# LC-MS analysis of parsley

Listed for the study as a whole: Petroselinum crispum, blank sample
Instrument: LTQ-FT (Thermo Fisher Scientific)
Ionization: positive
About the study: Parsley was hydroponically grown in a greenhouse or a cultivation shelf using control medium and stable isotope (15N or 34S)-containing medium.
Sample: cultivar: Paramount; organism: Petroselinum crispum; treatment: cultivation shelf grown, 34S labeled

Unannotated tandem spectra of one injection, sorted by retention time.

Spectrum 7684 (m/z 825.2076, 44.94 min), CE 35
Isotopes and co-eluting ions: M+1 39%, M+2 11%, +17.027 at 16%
379.1834[11] 382.2185[23] 398.4155[19] 406.4422[34] 424.3591[69] 430.1732[10] 502.3651[28] 538.3026[73] 556.3650[18] 581.2153[62] 603.5594[66] 637.4656[27] 663.7149[57] 664.4290[59] 669.5036[38] 694.3198[100] 710.4670[11] 777.9354[22] 782.5062[55] 783.3994[37] 793.0981[66] 807.2897[58] 808.5013[37]

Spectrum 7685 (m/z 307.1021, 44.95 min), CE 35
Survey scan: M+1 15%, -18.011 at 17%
98.9588[1] 102.9736[2] 108.9836[6] 126.9275[55] 144.8984[13] 162.9466[12] 187.0643[34] 205.0595[97] 217.2403[1] 245.0377[2] 253.1140[3] 270.9490[33] 289.1245[100]

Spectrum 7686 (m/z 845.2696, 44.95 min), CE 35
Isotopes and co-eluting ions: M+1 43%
301.2014[18] 302.3691[17] 509.3620[16] 541.2353[51] 577.3285[10] 587.4193[44] 683.2739[14] 684.6490[12] 765.4357[19] 779.6537[41] 783.3735[38] 815.4280[31] 827.1107[100]

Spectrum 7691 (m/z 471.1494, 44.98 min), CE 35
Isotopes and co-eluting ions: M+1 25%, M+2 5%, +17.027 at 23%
145.0332[4] 162.9974[13] 179.1606[5] 205.1446[27] 223.1009[100] 265.0337[4] 275.2714[3] 288.9208[10] 290.3469[5] 307.1030[13] 309.0883[14] 327.1649[5] 329.1315[3] 370.3045[4] 379.2792[5] 380.2765[12] 385.1877[7] 389.3493[26] 406.9847[5] 408.9444[4] 411.3893[3] 427.1607[28] 434.4747[4] 435.2997[19] 438.2966[4] 439.2994[4] 452.6917[41] 453.3559[20]

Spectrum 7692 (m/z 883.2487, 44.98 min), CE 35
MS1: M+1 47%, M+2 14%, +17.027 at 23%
481.7369[69] 615.2996[20] 677.2242[64] 707.4891[18] 719.1179[100] 756.6782[58] 839.5203[53] 865.4923[84] 871.1735[15]

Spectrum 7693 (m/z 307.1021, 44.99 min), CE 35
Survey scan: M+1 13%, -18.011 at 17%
99.0055[1] 103.0247[3] 108.9825[6] 126.9534[52] 162.9856[11] 186.9698[30] 205.0270[85] 244.9081[1] 252.9933[3] 270.9169[35] 289.0646[100]

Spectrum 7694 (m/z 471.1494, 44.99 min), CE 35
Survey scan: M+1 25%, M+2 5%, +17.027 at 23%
163.1100[8] 164.9220[7] 179.1130[7] 205.0921[16] 206.0321[3] 223.1411[100] 224.1610[12] 264.8246[4] 289.1353[4] 291.2916[3] 307.0194[7] 309.1708[12] 310.2216[3] 379.3153[9] 380.3020[9] 385.1579[6] 389.3578[52] 407.3030[4] 410.7245[3] 427.1395[20] 428.3155[5] 431.0232[3] 434.9485[9] 436.1037[3] 440.2961[4] 453.2346[22] 454.2680[34] 463.1894[4]

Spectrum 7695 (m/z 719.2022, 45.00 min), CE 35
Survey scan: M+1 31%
441.1391[10] 444.7750[19] 482.2460[17] 543.4362[100] 658.2440[11] 701.4750[13]

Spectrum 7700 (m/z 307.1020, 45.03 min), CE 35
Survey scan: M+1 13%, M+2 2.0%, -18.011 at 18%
98.9712[1] 102.9181[2] 108.9974[7] 127.0521[54] 144.8444[12] 162.9826[13] 186.9393[27] 205.0718[100] 227.0883[1] 244.9104[2] 253.0214[3] 270.9930[29] 289.0040[99]

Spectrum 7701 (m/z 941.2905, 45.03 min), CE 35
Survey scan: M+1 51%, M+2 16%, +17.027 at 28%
318.9251[20] 427.0978[23] 521.1782[52] 527.0088[55] 527.9966[24] 529.0618[100] 533.4109[24] 577.0693[25] 615.3798[40] 692.5873[47] 724.5820[58] 775.5206[55] 776.7481[64] 816.4085[55] 823.7588[25] 847.2237[18] 905.7017[45] 915.2292[61]

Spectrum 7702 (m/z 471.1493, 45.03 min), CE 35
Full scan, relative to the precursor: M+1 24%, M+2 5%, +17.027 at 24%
163.0193[12] 165.0180[4] 178.9868[9] 205.0494[23] 207.0373[2] 223.2012[100] 224.2101[13] 247.1060[4] 255.0457[2] 271.0625[3] 289.0399[11] 306.9726[11] 309.0219[11] 316.3950[2] 326.9175[3] 379.2956[4] 379.9803[3] 385.3063[6] 389.3721[30] 427.1603[18] 428.3326[4] 434.9857[16] 435.9653[4] 452.5346[5] 453.1356[31] 454.1624[16] 455.0874[2] 457.6947[3]

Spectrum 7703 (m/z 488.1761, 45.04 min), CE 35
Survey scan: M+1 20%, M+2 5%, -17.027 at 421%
144.9496[19] 163.0032[12] 225.1543[4] 271.0975[7] 288.9923[56] 307.1031[100] 323.0569[4] 325.3820[9] 333.2084[7] 334.0039[6] 335.2645[7] 337.1956[5] 340.3991[6] 356.2517[7] 356.9739[5] 382.4066[4] 428.2929[13] 432.3515[4] 442.7029[6] 444.3302[21] 445.4416[7] 458.2736[7] 460.2709[8] 461.3195[6] 469.1575[31] 470.0049[58] 471.2840[6] 478.4294[6]

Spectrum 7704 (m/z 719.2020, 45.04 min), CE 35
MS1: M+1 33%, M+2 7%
363.2278[17] 530.9987[26] 542.3873[100] 543.3569[85] 587.4507[37] 638.1750[43] 677.7173[80] 682.6042[91] 683.5910[22] 686.3437[55] 700.4029[43] 701.5626[12] 705.4794[34]

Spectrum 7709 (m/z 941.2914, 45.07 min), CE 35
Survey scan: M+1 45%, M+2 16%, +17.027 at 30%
322.7014[15] 325.0970[20] 362.7645[15] 407.0291[18] 422.1981[16] 493.3793[16] 526.7903[13] 529.1060[88] 558.3195[10] 607.4185[13] 650.4832[21] 653.4927[12] 667.6196[35] 674.8440[26] 700.3266[35] 705.3322[29] 706.9803[23] 741.1178[36] 760.0765[39] 761.4003[25] 777.5428[85] 779.5200[34] 819.1875[39] 897.5168[20] 911.6462[13] 921.1925[100] 922.6856[34] 923.3810[13]

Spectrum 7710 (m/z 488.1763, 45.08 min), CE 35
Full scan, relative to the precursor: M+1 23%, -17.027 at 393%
163.0436[15] 253.0460[2] 270.9310[4] 288.9948[38] 306.3674[11] 307.0052[62] 316.1381[1] 325.2556[2] 335.2654[2] 347.2900[1] 356.2723[4] 357.1491[2] 410.3941[1] 440.1631[1] 443.2504[1] 453.3544[1] 468.0077[2] 469.3645[12] 470.0450[20] 470.7917[100] 472.5683[2] 478.4666[2]

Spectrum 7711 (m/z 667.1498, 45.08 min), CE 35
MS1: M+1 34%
287.1158[100] 329.0796[1] 419.1838[2] 449.0950[4] 465.3729[3] 491.1432[4] 517.2050[1] 535.2380[56] 581.1573[5] 586.3244[1] 622.3834[3] 623.2991[1] 648.2869[7] 649.2877[2]

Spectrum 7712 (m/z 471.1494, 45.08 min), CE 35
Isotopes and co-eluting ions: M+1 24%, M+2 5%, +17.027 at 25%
163.0689[7] 165.1312[3] 179.1477[8] 205.1956[12] 206.2237[2] 223.1857[100] 224.2821[8] 247.1531[2] 289.0122[11] 307.0864[10] 308.0351[1] 309.1099[12] 327.3474[2] 380.0957[6] 385.1913[2] 389.1443[12] 389.7983[3] 409.2709[2] 417.0598[2] 427.3133[9] 428.2729[2] 434.9243[11] 436.2542[4] 449.3499[1] 452.9772[30] 454.1552[11] 454.8379[2] 462.4175[2]

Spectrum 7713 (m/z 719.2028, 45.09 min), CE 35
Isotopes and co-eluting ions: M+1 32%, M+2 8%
403.7301[18] 477.3297[10] 510.5138[6] 519.3157[17] 521.2307[6] 526.3361[30] 539.7986[10] 542.5186[23] 543.4240[62] 582.3191[37] 585.4781[6] 586.5035[24] 588.4284[11] 598.2666[14] 622.0361[11] 627.2477[8] 628.6281[23] 688.3859[9] 689.2574[16] 691.5259[80] 700.5845[100] 701.4473[87]

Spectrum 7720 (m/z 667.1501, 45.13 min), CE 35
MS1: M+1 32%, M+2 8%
287.0939[100] 419.1672[3] 449.1625[5] 464.2458[1] 465.2825[3] 491.1669[4] 509.1091[2] 517.2034[1] 535.1206[59] 581.1458[5] 586.2876[1] 622.2961[7] 623.3339[2] 630.2676[2] 648.3027[13] 649.3287[2]

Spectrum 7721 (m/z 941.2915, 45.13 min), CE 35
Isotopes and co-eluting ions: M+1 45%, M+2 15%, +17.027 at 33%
262.9796[7] 409.2693[37] 413.4597[36] 484.8325[44] 526.9772[81] 529.2308[89] 611.0715[27] 636.2947[16] 652.1539[7] 664.6313[25] 685.2471[21] 692.4239[9] 759.2424[48] 764.5559[43] 765.3387[51] 775.9346[17] 777.1108[100] 777.7139[32] 783.5510[45] 825.2294[11] 853.8394[28] 908.5250[10] 913.3326[46]

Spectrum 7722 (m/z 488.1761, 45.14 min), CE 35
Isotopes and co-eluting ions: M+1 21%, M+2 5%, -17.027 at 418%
162.9904[19] 175.0625[3] 189.1138[1] 270.7734[5] 283.3255[2] 288.9341[58] 289.6849[1] 306.9742[92] 316.3400[1] 326.1818[3] 332.9717[2] 335.0557[2] 354.7977[2] 356.2734[1] 363.4170[2] 373.3561[1] 389.1437[1] 402.1205[2] 428.3740[2] 434.3818[1] 441.1705[2] 443.3448[2] 469.4682[14] 470.1164[17] 470.7260[100] 471.4475[1] 473.2287[2] 478.9748[3]

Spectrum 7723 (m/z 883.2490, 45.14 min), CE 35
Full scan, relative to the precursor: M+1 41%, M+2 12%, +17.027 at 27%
325.2435[22] 400.2305[21] 451.2257[21] 528.6107[50] 540.2989[9] 546.4828[16] 664.5759[18] 708.5660[65] 720.1913[30] 722.3610[42] 737.4378[37] 797.2723[91] 840.3682[42] 860.9492[27] 863.4802[100] 866.9312[10]

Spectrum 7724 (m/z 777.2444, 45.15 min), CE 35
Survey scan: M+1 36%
258.0419[100] 289.2954[26] 331.1237[74] 374.8954[30] 418.7492[40] 471.5701[58] 488.4410[13] 506.1334[16] 543.3773[18] 554.1147[84] 558.5750[15] 559.6750[60] 581.5309[25] 599.5002[30] 613.3436[43] 657.9655[31] 659.9667[29] 667.7627[16] 687.6432[45] 719.5046[99] 723.4149[26] 732.5775[62] 759.1710[87]

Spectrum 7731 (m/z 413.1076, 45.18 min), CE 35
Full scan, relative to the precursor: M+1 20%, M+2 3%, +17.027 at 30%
127.0070[5] 153.2022[3] 165.1646[4] 181.1978[3] 230.9164[15] 246.2345[3] 248.9411[28] 250.9601[5] 255.2430[3] 261.8884[6] 276.2791[3] 299.6964[3] 307.0377[5] 350.3414[4] 351.3097[3] 352.3837[5] 356.2670[4] 366.3009[4] 367.3678[10] 369.2919[13] 370.9756[6] 376.7456[13] 378.4155[2] 384.2452[4] 394.3105[36] 395.1543[100] 397.0393[6] 404.2181[5]

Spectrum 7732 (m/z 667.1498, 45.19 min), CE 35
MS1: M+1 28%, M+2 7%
287.1162[100] 329.1563[1] 419.2284[2] 449.1683[5] 464.3548[3] 465.3010[7] 466.2175[1] 491.2090[4] 509.1661[3] 517.2516[1] 535.2009[60] 581.2065[6] 586.2282[3] 604.3382[1] 621.6066[1] 622.3459[13] 623.3481[2] 630.2902[3] 648.3074[24] 649.3738[5]

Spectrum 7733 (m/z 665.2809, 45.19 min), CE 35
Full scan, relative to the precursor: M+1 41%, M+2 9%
299.2514[3] 315.2067[4] 401.2484[3] 464.3098[41] 482.3214[2] 490.2112[4] 508.1866[15] 561.2515[1] 585.3425[13] 603.3085[7] 605.4445[1] 611.3884[2] 621.3205[55] 629.2273[10] 647.2946[100]

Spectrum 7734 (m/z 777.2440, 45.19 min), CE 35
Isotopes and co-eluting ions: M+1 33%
252.1773[26] 271.0653[72] 352.2497[59] 372.1995[22] 374.4127[24] 417.3752[24] 469.2686[37] 506.1466[22] 507.4457[13] 559.3958[50] 582.3482[58] 601.2296[17] 627.4948[27] 629.7269[100] 635.3426[13] 657.5737[43] 669.5598[46] 691.4788[36] 732.3996[11] 733.4506[50] 741.4174[42] 745.0482[18] 747.5280[22] 758.5696[23] 759.4206[57]

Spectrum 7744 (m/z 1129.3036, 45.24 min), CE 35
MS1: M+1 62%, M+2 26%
380.9943[20] 617.4133[40] 803.0382[10] 805.7144[24] 861.7184[32] 1037.1002[100] 1069.2847[28] 1069.9414[20]

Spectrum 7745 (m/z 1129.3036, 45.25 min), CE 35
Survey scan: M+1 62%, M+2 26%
569.3047[70] 659.5483[23] 723.7021[43] 806.7740[25] 848.3446[100] 967.9873[62] 977.1155[58] 1112.6718[100]

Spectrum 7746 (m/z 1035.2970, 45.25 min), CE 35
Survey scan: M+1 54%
673.5327[53] 689.4355[70] 734.3362[29] 738.0445[24] 875.7129[100] 925.1512[50] 1002.6558[44] 1016.0006[79] 1017.2173[64]

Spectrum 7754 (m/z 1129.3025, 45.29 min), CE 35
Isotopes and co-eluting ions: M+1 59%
488.3227[100] 665.9371[41] 962.5771[96] 967.5352[43] 1053.4819[100] 1068.8958[36]

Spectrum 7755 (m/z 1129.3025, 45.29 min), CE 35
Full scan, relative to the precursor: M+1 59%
615.6425[40] 715.4788[28] 775.8661[29] 839.1572[24] 839.9540[48] 855.1570[12] 1043.0620[52] 1070.0583[39] 1098.5675[21] 1110.8368[100]

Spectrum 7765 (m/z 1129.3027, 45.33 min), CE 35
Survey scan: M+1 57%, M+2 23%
503.2038[37] 797.9803[15] 816.6387[32] 847.7134[24] 859.8821[100] 966.3079[27] 967.7623[82]

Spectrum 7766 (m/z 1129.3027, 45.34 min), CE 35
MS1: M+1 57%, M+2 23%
619.2007[39] 630.7948[17] 749.0850[74] 951.8602[28] 955.4989[49] 959.8955[44] 1005.5482[35] 1006.5309[19] 1023.5894[14] 1056.4363[100] 1085.9626[26] 1111.6567[14] 1112.7018[29]

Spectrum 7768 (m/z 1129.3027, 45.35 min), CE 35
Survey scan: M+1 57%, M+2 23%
511.2858[30] 630.9958[66] 744.4078[91] 786.7101[50] 850.6078[48] 874.8394[24] 1029.2092[69] 1099.4309[100]

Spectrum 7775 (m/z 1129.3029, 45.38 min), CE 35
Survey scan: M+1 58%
365.3196[14] 475.1028[29] 488.7363[30] 631.1765[23] 695.0874[21] 723.3710[16] 760.8354[15] 779.0684[38] 788.7591[9] 801.4576[38] 849.2616[21] 900.3018[9] 923.0502[10] 936.4888[16] 968.7860[29] 1002.6847[10] 1037.1869[100] 1058.1627[13] 1068.1492[30] 1087.1030[27] 1088.3040[30] 1088.9716[54]

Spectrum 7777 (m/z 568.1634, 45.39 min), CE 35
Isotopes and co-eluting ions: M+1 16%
271.0760[91] 272.0804[100] 273.0626[85] 274.1526[30] 403.2588[2] 404.1318[6] 405.1543[9] 406.1605[2] 433.0810[17] 434.1609[36] 435.1011[74] 436.1685[44]

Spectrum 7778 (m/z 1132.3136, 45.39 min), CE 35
489.3065[41] 525.1814[69] 580.3451[100] 624.5927[49] 686.4381[20] 807.5721[35] 849.5502[98] 917.8398[51] 969.5148[46] 1083.5627[49] 1104.5039[79] 1113.4006[64] 1114.2247[74]

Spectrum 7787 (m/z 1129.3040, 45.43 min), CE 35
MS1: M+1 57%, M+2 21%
373.4534[23] 426.8743[11] 599.4399[16] 631.1337[85] 800.1644[15] 851.1230[55] 887.4431[32] 939.4279[37] 973.2588[27] 1079.7157[100] 1086.5256[22]

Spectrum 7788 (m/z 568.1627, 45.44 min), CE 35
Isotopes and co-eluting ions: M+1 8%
271.0850[90] 272.0907[100] 273.0948[73] 274.1671[38] 403.1989[2] 404.2640[3] 405.2107[6] 406.1268[5] 433.1259[11] 434.1617[30] 435.0663[63] 436.1261[44]

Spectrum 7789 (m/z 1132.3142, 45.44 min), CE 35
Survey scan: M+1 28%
849.8868[100] 870.2780[56] 1081.5298[58]

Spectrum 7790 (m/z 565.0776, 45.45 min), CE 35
271.0927[100] 403.2126[3] 433.0929[42]

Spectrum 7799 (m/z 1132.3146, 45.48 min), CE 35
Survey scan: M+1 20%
631.7928[33] 689.4623[24] 751.7659[18] 822.5328[23] 862.7413[14] 890.0525[100] 936.3615[38] 1072.8392[56]

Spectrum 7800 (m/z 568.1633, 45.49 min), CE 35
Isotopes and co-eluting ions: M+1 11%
271.0768[78] 272.0721[100] 273.0639[76] 274.1816[35] 403.1292[2] 404.4365[3] 405.1662[5] 406.2233[3] 433.0768[16] 434.1003[25] 435.1315[69] 436.1852[47] 550.1863[2]

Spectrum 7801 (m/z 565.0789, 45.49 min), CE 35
271.0851[100] 403.2582[3] 433.1810[42]

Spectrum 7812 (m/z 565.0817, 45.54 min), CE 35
271.0534[100] 403.2506[2] 433.0861[37]

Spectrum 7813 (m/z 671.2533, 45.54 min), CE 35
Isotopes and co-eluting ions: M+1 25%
356.4422[20] 397.2311[18] 469.3875[13] 507.3600[11] 524.1575[21] 584.2939[5] 609.2138[29] 617.3839[10] 627.3831[19] 635.1810[15] 653.3322[100] 658.6616[12]

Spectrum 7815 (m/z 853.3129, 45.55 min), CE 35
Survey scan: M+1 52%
267.1049[8] 381.0779[14] 463.2581[11] 474.5176[34] 524.5926[22] 531.0737[16] 543.3178[18] 575.2538[18] 601.2526[10] 624.2576[12] 627.3881[7] 629.2904[17] 641.3416[14] 645.0820[42] 659.0696[15] 660.3788[8] 661.6384[11] 664.3987[24] 679.8680[24] 695.9127[100] 696.7299[54] 724.2968[6] 743.5782[18] 780.8725[41] 803.4057[5] 817.4807[22] 821.4559[46] 835.5486[11]

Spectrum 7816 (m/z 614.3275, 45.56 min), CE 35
220.1595[5] 226.1890[10] 229.0782[4] 268.2799[19] 273.2343[23] 286.2054[4] 335.6717[5] 408.4442[4] 419.7035[6] 432.3326[23] 434.2001[15] 437.5161[5] 449.3660[28] 450.4064[100] 451.6827[5] 455.1505[20] 492.3306[15] 497.1286[9] 507.0991[5] 540.4874[20] 551.4113[9] 553.2901[10] 567.4763[12] 570.4007[38] 571.5662[5] 582.3587[23] 595.6885[32] 596.5371[63]

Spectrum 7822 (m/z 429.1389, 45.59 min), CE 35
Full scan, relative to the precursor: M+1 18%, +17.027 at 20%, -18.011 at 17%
177.1353[25] 181.1411[9] 203.0394[24] 211.1064[40] 225.2305[10] 263.1208[33] 265.0786[25] 266.2578[10] 274.1485[22] 305.3025[9] 311.1048[25] 316.1697[18] 324.0927[16] 324.9496[9] 349.3453[9] 351.3902[15] 358.3247[8] 367.0668[13] 370.3718[37] 382.8779[16] 385.2307[60] 387.8643[39] 400.6832[36] 401.3287[9] 407.1005[29] 407.7685[42] 410.6956[67] 411.4338[100]

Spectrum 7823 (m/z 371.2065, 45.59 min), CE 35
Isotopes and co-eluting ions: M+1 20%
159.8375[5] 192.1687[17] 209.0161[11] 248.1624[14] 249.1773[32] 270.1506[20] 277.2643[12] 281.0565[20] 283.8904[10] 284.9902[9] 288.1579[5] 310.0009[14] 327.0813[9] 328.1835[21] 328.8546[14] 335.2588[9] 339.1297[16] 342.0341[15] 343.0004[21] 353.3360[100] 355.2187[11] 357.2816[6]
